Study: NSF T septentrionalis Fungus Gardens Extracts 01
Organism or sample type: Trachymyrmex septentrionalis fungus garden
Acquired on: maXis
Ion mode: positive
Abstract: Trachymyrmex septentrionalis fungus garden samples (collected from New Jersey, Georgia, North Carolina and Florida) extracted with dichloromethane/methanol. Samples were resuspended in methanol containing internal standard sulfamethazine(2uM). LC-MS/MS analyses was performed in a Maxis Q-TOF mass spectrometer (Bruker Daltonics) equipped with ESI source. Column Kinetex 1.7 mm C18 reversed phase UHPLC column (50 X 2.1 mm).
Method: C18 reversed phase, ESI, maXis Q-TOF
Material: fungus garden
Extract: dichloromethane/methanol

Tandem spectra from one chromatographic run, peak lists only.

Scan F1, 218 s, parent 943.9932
Vs [50-100%]: 943.9890 | S [20-50%]: 555.2013 | M [5-20%]: 175.0240 / 310.1887 / 349.1707 / 353.1437 / 414.2581 / 582.3214 / 616.0114 / 621.5167 / 704.5138 / 716.1143 / 722.3412 / 761.2817

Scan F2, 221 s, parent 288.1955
Vs [50-100%]: 288.1938 | M [5-20%]: 182.1053 / 200.1413 / 210.1876 / 225.1691 / 252.9101 | W [0-5%]: 194.0443 / 272.0827

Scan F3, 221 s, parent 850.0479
Vs [50-100%]: 808.0000 | S [20-50%]: 511.9767 / 606.9528 / 681.7046 / 808.9919 | M [5-20%]: 334.0846 / 620.1723 / 625.0869 / 634.9440 / 697.2386 / 706.0106 / 730.1608 / 790.8828 / 809.7274

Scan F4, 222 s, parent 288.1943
Vs [50-100%]: 288.1974 | S [20-50%]: 186.1262 | M [5-20%]: 181.1217 / 188.1667 / 207.1375 / 223.0393 / 229.2414 / 241.1911 / 272.1666 | W [0-5%]: 259.1044

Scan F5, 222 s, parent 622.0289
Vs [50-100%]: 622.0286 | M [5-20%]: 233.0831 / 237.0011 / 279.0934 / 286.0969 / 323.1542 / 335.9335 / 383.1699 / 421.0564 / 422.0752 / 428.1752 / 451.4922 / 477.9844 / 540.0038

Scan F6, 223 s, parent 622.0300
Vs [50-100%]: 622.0310 | S [20-50%]: 540.0134 | M [5-20%]: 267.2600 / 393.9587 / 432.1585 / 435.2191 / 459.1715 / 477.9942 / 499.2335 / 538.0114 / 559.1851 / 565.9315 / 569.2320 / 583.2348

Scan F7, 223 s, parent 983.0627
Vs [50-100%]: 922.0067 | M [5-20%]: 198.8624 / 223.0936 / 371.0161 / 522.1249 / 530.1902 / 560.9949 / 693.5203 / 713.0427 / 780.8509 / 909.3833 / 923.0016 / 938.2509 / 944.0042

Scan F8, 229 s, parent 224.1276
Vs [50-100%]: 224.1258 | M [5-20%]: 176.1077 / 182.1244 / 194.0758 / 195.0878 / 195.1161 / 208.0976

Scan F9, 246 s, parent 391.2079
Vs [50-100%]: 391.2058 | S [20-50%]: 294.9582 | M [5-20%]: 192.0154 / 206.8854 / 219.1050 / 290.9236 / 304.1997 / 311.0607 / 326.0810 / 328.1111 / 330.1994 / 334.0682 / 373.2021 / 389.1961

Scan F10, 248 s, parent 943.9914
Vs [50-100%]: 943.9870 | S [20-50%]: 389.1710 / 676.0607 | M [5-20%]: 271.1542 / 410.1469 / 574.0478 / 617.1498 / 671.9531 / 688.9293 / 744.9729 / 768.1328 / 827.7138 / 854.6401 / 940.3456

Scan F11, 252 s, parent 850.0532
Vs [50-100%]: 807.9993 | M [5-20%]: 180.0626 / 298.0714 / 339.2861 / 344.9800 / 359.0746 / 359.1888 / 435.1975 / 460.8994 / 555.1328 / 617.1204 / 688.7542 / 694.0535 / 809.0035

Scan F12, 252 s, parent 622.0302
Vs [50-100%]: 622.0291 | M [5-20%]: 221.0207 / 277.0135 / 277.9391 / 291.2079 / 351.1163 / 408.9352 / 409.1407 / 409.1837 / 421.2019 / 456.8302 / 491.8758 / 501.2480 / 547.2214

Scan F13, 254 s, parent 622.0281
Vs [50-100%]: 622.0284 | S [20-50%]: 452.9954 / 477.9955 / 540.0102 / 619.3123 | M [5-20%]: 300.8639 / 317.0743 / 385.2373 / 391.0657 / 429.0759 / 475.9894 / 476.9925 / 555.1628 / 559.2325

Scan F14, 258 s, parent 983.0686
Vs [50-100%]: 922.0102 | S [20-50%]: 923.0032 | M [5-20%]: 489.1249 / 608.0273 / 623.5046 / 624.7911 / 663.8105 / 737.4855 / 770.9838 / 808.3276 / 814.3008 / 820.8223 / 917.2453 / 924.0311

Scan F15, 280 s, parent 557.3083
Vs [50-100%]: 557.3047 | M [5-20%]: 171.0810 / 202.1653 / 241.0258 / 296.0613 / 331.2252 / 403.1569 / 469.1836 / 521.2992 / 522.2756 / 539.3011 | W [0-5%]: 201.1674 / 405.1962 / 540.3360

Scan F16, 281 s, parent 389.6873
Vs [50-100%]: 360.1693 | S [20-50%]: 351.1637 / 369.6739 / 378.1784 | M [5-20%]: 260.1113 / 272.0601 / 278.1568 / 317.1259 / 345.1690 / 360.6780 / 361.6884 / 369.1799 / 378.6818 / 380.1638

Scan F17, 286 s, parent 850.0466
Vs [50-100%]: 808.0010 | M [5-20%]: 351.0497 / 364.2872 / 397.2245 / 474.3068 / 496.4798 / 506.0638 / 525.2686 / 622.5344 / 701.9096 / 729.8824 / 791.3878 / 809.0099 / 809.9847

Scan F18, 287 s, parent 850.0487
Vs [50-100%]: 808.0040 | S [20-50%]: 641.1490 | M [5-20%]: 230.9395 / 293.2287 / 309.1107 / 347.1754 / 484.3136 / 485.1476 / 515.2953 / 553.0093 / 686.6263 / 701.1628 / 764.1693 / 809.0243

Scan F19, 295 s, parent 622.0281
Vs [50-100%]: 622.0295 | M [5-20%]: 222.1181 / 266.1341 / 287.0610 / 310.1224 / 325.1951 / 361.0114 / 365.2046 / 397.2466 / 412.0421 / 415.9731 / 495.1814 / 499.1890 / 558.0280

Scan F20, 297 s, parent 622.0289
Vs [50-100%]: 622.0236 | M [5-20%]: 245.9393 / 247.1384 / 291.9394 / 350.0430 / 440.1470 / 458.9143 / 478.0439 / 488.3324 / 498.2522 / 513.3263 / 583.3301 / 596.1133 / 612.9973

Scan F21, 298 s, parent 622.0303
Vs [50-100%]: 622.0300 | M [5-20%]: 259.1314 / 267.9419 / 296.9491 / 343.2112 / 375.1656 / 386.0681 / 445.0422 / 474.2739 / 485.1649 / 531.1721 / 541.2549 / 619.2780 / 619.3882

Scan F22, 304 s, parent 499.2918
Vs [50-100%]: 499.2843 | S [20-50%]: 173.1380 / 260.1344 | M [5-20%]: 191.1434 / 217.1253 / 304.0385 / 329.0299 / 347.2343 / 371.9540 / 387.0006 / 403.7112 / 419.2978 / 427.2947 / 437.2356

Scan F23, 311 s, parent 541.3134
Vs [50-100%]: 541.3184 | M [5-20%]: 202.0861 / 245.1864 / 315.0571 / 411.2043 / 416.0261 / 416.9973 / 441.2158 / 476.0988 / 523.3132 / 523.7944 / 524.2996 / 539.3973 | W [0-5%]: 177.0853

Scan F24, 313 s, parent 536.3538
Vs [50-100%]: 184.0720 | S [20-50%]: 197.1310 / 437.2968 / 455.3209 / 456.3173 | M [5-20%]: 185.0806 / 185.1326 / 186.0780 / 187.1503 / 192.1480 / 205.1691 / 249.1628 / 375.3010 / 473.3240

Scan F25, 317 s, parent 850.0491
Vs [50-100%]: 807.9973 | M [5-20%]: 253.0754 / 346.0996 / 383.1515 / 496.2697 / 522.0976 / 564.3037 / 653.1862 / 662.2944 / 671.3557 / 767.9601 / 801.0552 / 809.0053 / 848.3672

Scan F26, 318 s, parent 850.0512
Vs [50-100%]: 807.9971 | M [5-20%]: 313.1877 / 403.2262 / 413.2541 / 448.2098 / 473.0013 / 494.5154 / 519.1057 / 545.1496 / 656.9045 / 780.1752 / 784.4725 / 809.0084 / 823.1708

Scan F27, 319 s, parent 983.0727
Vs [50-100%]: 922.0125 | S [20-50%]: 219.1419 / 439.9007 / 519.1257 / 562.7639 / 923.0058 | M [5-20%]: 207.1468 / 436.2900 / 485.2959 / 502.2857 / 520.1451 / 605.5565 / 728.0713 / 750.3033

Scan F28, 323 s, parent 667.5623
Vs [50-100%]: 351.2997 / 352.2924 | S [20-50%]: 369.3131 | M [5-20%]: 189.1671 / 236.2440 / 237.1118 / 239.1846 / 275.9492 / 297.1797 / 333.2862 / 361.1181 / 370.3089 / 383.0877 / 532.3779

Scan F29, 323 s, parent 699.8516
Vs [50-100%]: 618.8210 | S [20-50%]: 213.1587 / 228.1909 / 484.8602 / 547.8253 / 551.0518 / 561.4935 / 618.7408 / 619.3331 / 637.3557 | M [5-20%]: 235.1784 / 244.1345 / 271.0982 / 277.2215

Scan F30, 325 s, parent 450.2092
Vs [50-100%]: 188.1418 / 390.1869 / 391.1871 | S [20-50%]: 270.1527 / 450.2089 | M [5-20%]: 174.1035 / 205.1649 / 221.1346 / 222.1606 / 288.1506 / 311.1989 / 368.2679 / 388.2215 / 407.2708

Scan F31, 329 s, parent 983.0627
Vs [50-100%]: 922.0028 | M [5-20%]: 233.0510 / 351.9310 / 363.0616 / 455.1261 / 501.3283 / 551.3116 / 660.3745 / 757.3735 / 798.9339 / 838.9745 / 839.2492 / 923.0046 / 926.4205

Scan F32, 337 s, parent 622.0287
Vs [50-100%]: 622.0342 | M [5-20%]: 181.1780 / 206.0849 / 252.0525 / 261.1157 / 353.1987 / 378.9681 / 391.2884 / 394.8791 / 437.2081 / 463.0534 / 470.9833 / 475.2583 / 530.1607

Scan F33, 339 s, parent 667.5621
Vs [50-100%]: 369.3126 | S [20-50%]: 333.2881 / 351.3059 / 352.2887 / 353.2903 / 370.3146 / 667.5588 | M [5-20%]: 230.1267 / 258.9698 / 306.2771 / 334.2925 / 367.1387 / 469.3269 / 613.3163

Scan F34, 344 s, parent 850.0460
Vs [50-100%]: 808.0037 | M [5-20%]: 207.1362 / 300.9018 / 301.0612 / 302.0367 / 378.1494 / 447.3203 / 457.0100 / 467.2276 / 493.8264 / 561.1351 / 660.7681 / 809.0050 / 834.3901

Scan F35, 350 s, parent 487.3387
Vs [50-100%]: 487.3371 | S [20-50%]: 409.2983 / 439.3185 / 440.3164 / 451.3195 / 469.3342 | M [5-20%]: 175.1520 / 187.1499 / 203.1444 / 250.1829 / 289.1243 / 330.9325 / 405.2795 / 421.3019

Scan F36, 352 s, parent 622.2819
Vs [50-100%]: 240.1739 / 502.2506 / 562.2589 / 622.2784 | S [20-50%]: 322.1735 / 384.2592 / 414.4537 / 540.0015 / 563.2707 / 564.2701 | M [5-20%]: 219.1168 / 382.0914 / 437.1915 / 519.2918

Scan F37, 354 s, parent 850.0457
Vs [50-100%]: 808.0040 | M [5-20%]: 291.9609 / 361.1035 / 451.0415 / 644.6527 / 664.6830 / 682.5239 / 684.3550 / 728.4739 / 754.2915 / 766.3661 / 776.2338 / 810.0056 / 848.1880

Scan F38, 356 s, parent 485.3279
Vs [50-100%]: 485.3290 | M [5-20%]: 199.1514 / 201.1377 / 227.1069 / 228.1839 / 272.9505 / 275.1470 / 313.0243 / 355.1553 / 386.2932 / 439.3171 / 441.3610 / 467.3104 / 467.4594

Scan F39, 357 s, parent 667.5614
Vs [50-100%]: 351.3002 / 352.2823 / 369.3090 / 370.3093 | S [20-50%]: 667.5621 | M [5-20%]: 204.2487 / 237.2237 / 286.0702 / 289.1945 / 333.2935 / 353.2921 / 387.3235 / 388.3245 / 665.4410

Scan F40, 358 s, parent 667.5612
Vs [50-100%]: 351.2999 / 369.3106 | S [20-50%]: 333.2918 / 352.2901 / 370.3097 / 667.5569 | M [5-20%]: 237.2235 / 250.2471 / 254.2447 / 256.0497 / 353.3117 / 371.3118 / 387.3202 / 509.0539

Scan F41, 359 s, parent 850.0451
Vs [50-100%]: 807.9988 | S [20-50%]: 263.0863 / 809.0145 | M [5-20%]: 178.1443 / 243.1820 / 245.0612 / 339.2873 / 364.2770 / 383.0534 / 414.1613 / 512.1305 / 588.0338 / 657.2487 / 797.4717

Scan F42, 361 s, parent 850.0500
Vs [50-100%]: 808.0024 | M [5-20%]: 270.1067 / 413.1803 / 490.1265 / 528.1979 / 612.2323 / 687.1726 / 700.1586 / 707.8544 / 727.4229 / 746.4033 / 785.3167 / 794.4308 / 814.0772

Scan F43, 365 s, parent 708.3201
Vs [50-100%]: 708.3242 | S [20-50%]: 648.2949 | M [5-20%]: 209.1100 / 266.1872 / 299.2612 / 338.1028 / 381.1287 / 493.7245 / 588.3019 / 589.2798 / 590.2748 / 638.1812 / 639.2803 / 649.3141

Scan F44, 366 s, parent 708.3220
Vs [50-100%]: 648.2991 / 708.3167 | S [20-50%]: 381.1334 / 528.2554 | M [5-20%]: 257.2711 / 266.1909 / 377.0420 / 381.2636 / 514.1462 / 568.2061 / 577.1116 / 589.2737 / 649.3018 / 676.3844

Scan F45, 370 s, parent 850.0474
Vs [50-100%]: 807.9985 | M [5-20%]: 185.1290 / 278.9990 / 387.0886 / 421.1384 / 477.3148 / 498.3633 / 534.3232 / 641.4172 / 668.0733 / 700.0274 / 776.1098 / 808.2797 / 808.9893

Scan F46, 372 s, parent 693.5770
Vs [50-100%]: 549.4824 / 550.4907 | S [20-50%]: 377.3199 / 379.3029 / 395.3223 | M [5-20%]: 237.2188 / 240.2365 / 280.2591 / 378.3057 / 413.3343 / 429.2163 / 491.1149 / 551.4967 / 681.8815

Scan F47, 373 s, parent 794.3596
Vs [50-100%]: 794.3588 | S [20-50%]: 734.3323 | M [5-20%]: 191.1829 / 213.1676 / 345.1945 / 395.3695 / 397.2325 / 439.2058 / 494.2520 / 614.2976 / 674.3246 / 675.3143 / 696.5135 / 735.3345

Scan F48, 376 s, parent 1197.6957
Vs [50-100%]: 455.3162 | S [20-50%]: 371.2601 / 437.3019 / 456.3205 / 473.3246 / 483.3082 / 499.3080 / 501.3198 / 517.3137 | M [5-20%]: 453.3066 / 454.3151 / 457.3247 / 474.3288 / 481.2932

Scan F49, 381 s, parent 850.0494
Vs [50-100%]: 808.0009 | S [20-50%]: 184.0749 | M [5-20%]: 229.1623 / 259.1417 / 291.1971 / 334.9647 / 431.2368 / 451.3724 / 464.8300 / 464.9662 / 549.2743 / 552.1884 / 754.4586 / 809.0225

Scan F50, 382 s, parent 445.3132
Vs [50-100%]: 445.3109 | M [5-20%]: 177.1633 / 209.0018 / 217.1961 / 225.1642 / 267.0536 / 267.1216 / 287.1241 / 334.1235 / 337.2021 / 389.1895 / 411.2431 / 427.2503 | W [0-5%]: 259.0800

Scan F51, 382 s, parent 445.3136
Vs [50-100%]: 445.3142 | M [5-20%]: 225.0388 / 234.0233 / 235.0683 / 247.1831 / 274.9216 / 308.2144 / 318.0506 / 335.1863 / 343.1881 / 347.1782 / 386.2292 / 405.9855 | W [0-5%]: 373.7296

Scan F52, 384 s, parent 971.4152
Vs [50-100%]: 971.4050 | S [20-50%]: 418.8386 / 642.8407 | M [5-20%]: 379.2248 / 408.3236 / 552.4958 / 564.5086 / 593.2184 / 690.5461 / 724.0253 / 736.0868 / 813.2230 / 852.3552 / 885.0124

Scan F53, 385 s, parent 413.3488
Vs [50-100%]: 413.3507 | S [20-50%]: 354.2981 | M [5-20%]: 175.1140 / 181.1213 / 189.1706 / 218.1563 / 303.1931 / 331.2114 / 335.3041 / 353.3040 / 355.0873 / 355.1869 / 355.2895 / 357.2226

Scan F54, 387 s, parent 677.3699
Vs [50-100%]: 677.3658 | M [5-20%]: 265.1629 / 310.2737 / 316.9354 / 347.1339 / 351.2859 / 414.6742 / 416.2296 / 441.0401 / 535.4611 / 563.2797 / 564.4945 / 579.5377 / 674.5660

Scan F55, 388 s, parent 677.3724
Vs [50-100%]: 677.3690 | S [20-50%]: 186.0776 / 536.4636 | M [5-20%]: 254.0686 / 289.1396 / 306.8338 / 320.2652 / 325.2726 / 351.2983 / 379.7589 / 439.7215 / 480.6801 / 616.2993 / 674.4012

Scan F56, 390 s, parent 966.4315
Vs [50-100%]: 966.4360 | S [20-50%]: 906.3996 | M [5-20%]: 254.1580 / 454.3325 / 515.4556 / 519.0303 / 575.4905 / 592.8218 / 685.2661 / 689.5409 / 801.9850 / 899.5145 / 907.4219 / 964.7405

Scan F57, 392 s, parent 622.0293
Vs [50-100%]: 622.0294 | M [5-20%]: 310.1852 / 313.2725 / 325.2727 / 368.9668 / 429.3342 / 449.7487 / 456.0027 / 475.3557 / 563.5102 / 566.2535 / 610.2881 / 612.3107 / 620.2644

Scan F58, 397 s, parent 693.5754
Vs [50-100%]: 377.3160 / 549.4871 / 550.4878 | S [20-50%]: 378.3056 / 395.3264 | M [5-20%]: 237.2241 / 239.2383 / 282.2799 / 337.2763 / 359.3036 / 379.3046 / 413.3315 / 551.4885 / 693.5779

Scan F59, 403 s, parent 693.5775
Vs [50-100%]: 549.4888 | S [20-50%]: 377.3133 / 550.4878 | M [5-20%]: 263.2389 / 280.2650 / 312.2595 / 359.3047 / 378.2959 / 378.3221 / 379.3084 / 395.3271 / 396.3246 / 551.5043 / 693.5790

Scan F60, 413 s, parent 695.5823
Vs [50-100%]: 377.3162 / 378.3027 / 395.3266 | S [20-50%]: 359.3087 / 396.3327 / 550.4891 / 551.4955 / 693.5723 | M [5-20%]: 331.3066 / 360.3059 / 365.1412 / 379.3039 / 380.3037 / 549.5045

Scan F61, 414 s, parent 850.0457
Vs [50-100%]: 807.9968 | M [5-20%]: 248.0701 / 272.0584 / 301.2652 / 335.2677 / 335.7175 / 376.2205 / 397.2602 / 428.0846 / 438.1651 / 442.2202 / 493.2330 / 509.3367 / 653.0312

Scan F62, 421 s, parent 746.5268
Vs [50-100%]: 605.5162 | S [20-50%]: 195.0000 / 353.3026 / 413.2682 / 711.5253 / 712.5301 | M [5-20%]: 184.0729 / 331.1965 / 339.3051 / 412.2576 / 433.1794 / 606.5186 / 632.1996 / 709.4355

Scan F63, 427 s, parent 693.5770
Vs [50-100%]: 377.3153 / 395.3268 / 549.4860 / 550.4929 | S [20-50%]: 378.3032 / 693.5770 | M [5-20%]: 237.2199 / 239.2363 / 359.3076 / 396.3248 / 413.3347 / 551.4968 / 690.5606 / 691.5413

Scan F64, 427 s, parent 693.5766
Vs [50-100%]: 377.3167 / 395.3246 / 549.4874 / 550.4903 | S [20-50%]: 378.3024 / 693.5756 | M [5-20%]: 237.2217 / 239.2382 / 359.3034 / 379.3033 / 396.3286 / 413.3384 / 551.4949 / 690.5454

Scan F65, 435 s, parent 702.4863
Vs [50-100%]: 184.0731 / 561.4881 | S [20-50%]: 562.4900 | M [5-20%]: 207.1280 / 234.2252 / 327.0783 / 339.2855 / 344.2159 / 367.3712 / 427.2499 / 435.3446 / 481.2748 / 527.4855 / 563.4897

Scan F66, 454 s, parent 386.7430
Vs [50-100%]: 184.0752 / 205.1942 / 302.1284 / 318.9677 / 339.2232 / 385.2189 | S [20-50%]: 210.9638 / 214.9919 / 275.0697 / 292.2958 / 294.1697 / 329.2005 / 341.1134

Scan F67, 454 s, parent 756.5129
Vs [50-100%]: 619.5292 | M [5-20%]: 184.0754 / 265.2562 / 339.2894 / 355.2865 / 620.5248 / 713.4742 / 714.4708 | W [0-5%]: 593.5176

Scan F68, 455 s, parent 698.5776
Vs [50-100%]: 350.2744 / 368.2820 / 378.3170 / 385.3025 / 396.3305 / 698.5765 | S [20-50%]: 325.2772 / 349.2865 / 379.3241 / 386.3006 / 395.3230 / 403.3203 / 561.4885 / 695.5800

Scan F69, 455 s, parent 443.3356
Vs [50-100%]: 443.3372 | M [5-20%]: 175.0339 / 191.1851 / 215.1725 / 236.1259 / 279.1107 / 288.2010 / 331.1216 / 336.1877 / 375.0914 / 399.2361 / 441.2348 / 441.3389 | W [0-5%]: 276.9148

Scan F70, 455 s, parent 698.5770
Vs [50-100%]: 339.3073 / 379.3067 / 385.3025 / 396.3206 | S [20-50%]: 349.2868 / 350.2658 / 368.2803 / 377.3133 / 378.3229 / 386.3062 / 395.3266 / 561.4800 / 696.5839 / 698.5768

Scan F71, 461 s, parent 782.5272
Vs [50-100%]: 739.4892 | S [20-50%]: 184.0758 / 345.2730 / 441.2387 / 619.5261 / 641.5103 / 740.4833 / 779.4894 / 782.5235 | M [5-20%]: 279.2337 / 475.2360 / 611.4679 / 642.5189 / 741.5092

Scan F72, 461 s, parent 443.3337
Vs [50-100%]: 443.3310 | M [5-20%]: 197.1449 / 201.0742 / 217.0194 / 237.1613 / 241.1231 / 290.9322 / 303.0808 / 349.2771 / 364.2731 / 381.3551 / 409.3644 / 440.3526 | W [0-5%]: 269.1778

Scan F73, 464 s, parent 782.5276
Vs [50-100%]: 641.5019 / 739.4936 / 740.4916 | S [20-50%]: 782.5312 | M [5-20%]: 184.0812 / 188.1391 / 345.2791 / 346.2879 / 441.2408 / 549.4861 / 659.5302 / 741.4978 / 779.4860 / 780.5432

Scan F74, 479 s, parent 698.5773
Vs [50-100%]: 184.0743 / 349.2851 / 385.3036 | S [20-50%]: 350.2783 / 360.3098 / 367.2977 / 368.2783 / 379.3041 / 386.3070 / 403.3209 / 561.4899 / 698.5767 | M [5-20%]: 235.2070 / 377.3133

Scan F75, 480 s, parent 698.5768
Vs [50-100%]: 349.2827 / 378.3219 / 379.3149 / 385.3046 / 396.3288 | S [20-50%]: 184.0735 / 339.3042 / 350.2729 / 367.2946 / 368.2856 / 397.3374 / 561.4836 / 695.5843 / 698.5739

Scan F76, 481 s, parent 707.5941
Vs [50-100%]: 355.2863 / 377.3141 / 395.3237 | S [20-50%]: 239.2352 / 378.3188 / 396.3277 / 413.3406 / 565.4865 / 704.5652 / 707.5930 | M [5-20%]: 298.2723 / 466.3747 / 638.7800 / 691.5278

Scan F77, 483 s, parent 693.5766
Vs [50-100%]: 377.3164 / 395.3267 / 549.4860 / 550.4894 | S [20-50%]: 359.3055 / 378.3047 / 396.3303 / 693.5779 | M [5-20%]: 237.2233 / 263.2363 / 311.2599 / 379.3026 / 413.3355 / 551.4930

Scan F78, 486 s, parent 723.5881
Vs [50-100%]: 551.4998 | S [20-50%]: 184.0766 / 265.2580 / 376.2960 / 393.3041 / 394.2956 / 411.3278 / 552.4974 / 575.5003 / 579.4947 / 580.5131 / 723.5865 | M [5-20%]: 199.0947 / 705.5700

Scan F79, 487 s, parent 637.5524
Vs [50-100%]: 559.2328 | S [20-50%]: 560.2360 / 619.2556 | M [5-20%]: 324.2665 / 341.2773 / 351.3072 / 355.2956 / 397.3453 / 561.2426 / 579.2424 / 587.2198 / 588.2283 / 620.2601 / 621.2614

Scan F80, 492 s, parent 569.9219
Vs [50-100%]: 368.3524 | S [20-50%]: 266.1432 / 291.1529 / 369.3621 / 389.2603 / 447.2994 / 527.2793 | M [5-20%]: 185.0123 / 191.0751 / 371.3669 / 374.3204 / 390.2596 / 430.2914 / 451.2980

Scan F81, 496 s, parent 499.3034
Vs [50-100%]: 236.1278 / 499.2982 | M [5-20%]: 189.1306 / 200.0663 / 216.1473 / 217.1983 / 224.1548 / 237.1288 / 248.1008 / 325.2277 / 338.3027 / 378.2066 / 439.2802 / 496.4173

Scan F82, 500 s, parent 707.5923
Vs [50-100%]: 377.3180 / 395.3287 | S [20-50%]: 222.0972 / 378.3097 / 379.3143 / 549.4897 / 567.5005 / 690.5358 / 704.5590 / 707.5917 | M [5-20%]: 355.2846 / 359.3013 / 564.5092 / 649.3819

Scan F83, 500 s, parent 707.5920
Vs [50-100%]: 377.3117 / 378.3029 / 395.3253 | S [20-50%]: 359.3045 / 379.3028 / 707.5885 | M [5-20%]: 180.0849 / 184.0742 / 549.4803 / 550.5024 / 690.5438 / 691.5278 / 704.5629 / 705.5637

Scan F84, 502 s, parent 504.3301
Vs [50-100%]: 444.3078 | S [20-50%]: 190.1234 / 236.1266 / 254.1374 / 332.1830 / 392.2085 / 445.3159 | M [5-20%]: 179.0671 / 255.1544 / 308.1998 / 331.1802 / 333.1808 / 390.1892 / 490.4678

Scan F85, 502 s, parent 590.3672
Vs [50-100%]: 533.2543 | S [20-50%]: 530.3527 / 534.2573 / 590.3641 | M [5-20%]: 262.1390 / 263.1393 / 280.1464 / 459.2188 / 460.2268 / 461.2230 / 470.3316 / 478.2361 / 505.2196 / 520.2478

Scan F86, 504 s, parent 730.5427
Vs [50-100%]: 593.5129 | M [5-20%]: 260.2370 / 265.2496 / 278.2455 / 308.2961 / 313.2696 / 339.2904 / 381.3000 / 532.4870 / 575.5059 / 576.5042 / 591.4993 / 592.4992 | W [0-5%]: 195.0039

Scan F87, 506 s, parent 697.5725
Vs [50-100%]: 349.2852 / 367.2986 / 377.3158 / 378.3138 / 396.3311 / 694.5771 / 697.5746 | S [20-50%]: 350.2914 / 359.3050 / 360.3074 / 379.3046 / 385.3024 / 395.3231 / 695.5820

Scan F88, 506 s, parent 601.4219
Vs [50-100%]: 233.1809 / 331.2059 / 389.2437 / 403.3215 / 447.2870 / 448.2925 / 505.3409 | S [20-50%]: 187.1081 / 193.0808 / 491.2784 / 520.3525 / 541.2828 / 544.3852 / 599.4412

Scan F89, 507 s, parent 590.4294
Vs [50-100%]: 244.1334 / 262.1432 / 533.2651 | S [20-50%]: 246.1078 / 255.1626 / 336.3374 / 418.2145 / 530.3526 / 539.4156 / 570.5255 / 588.3505 / 588.3776 / 588.4144 / 588.5500

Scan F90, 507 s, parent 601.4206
Vs [50-100%]: 389.2546 / 447.2942 / 491.2652 / 544.3668 / 563.3856 | S [20-50%]: 213.1094 / 255.1512 / 303.1491 / 447.4055 / 448.2917 / 521.3992 / 543.3751 / 543.4162 / 544.4098

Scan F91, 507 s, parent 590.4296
Vs [50-100%]: 533.2520 | S [20-50%]: 530.3485 / 534.2584 / 569.5320 / 575.2688 / 588.3557 | M [5-20%]: 199.1147 / 216.1432 / 265.2505 / 310.2310 / 331.2169 / 460.2185 / 461.2314 / 587.3998
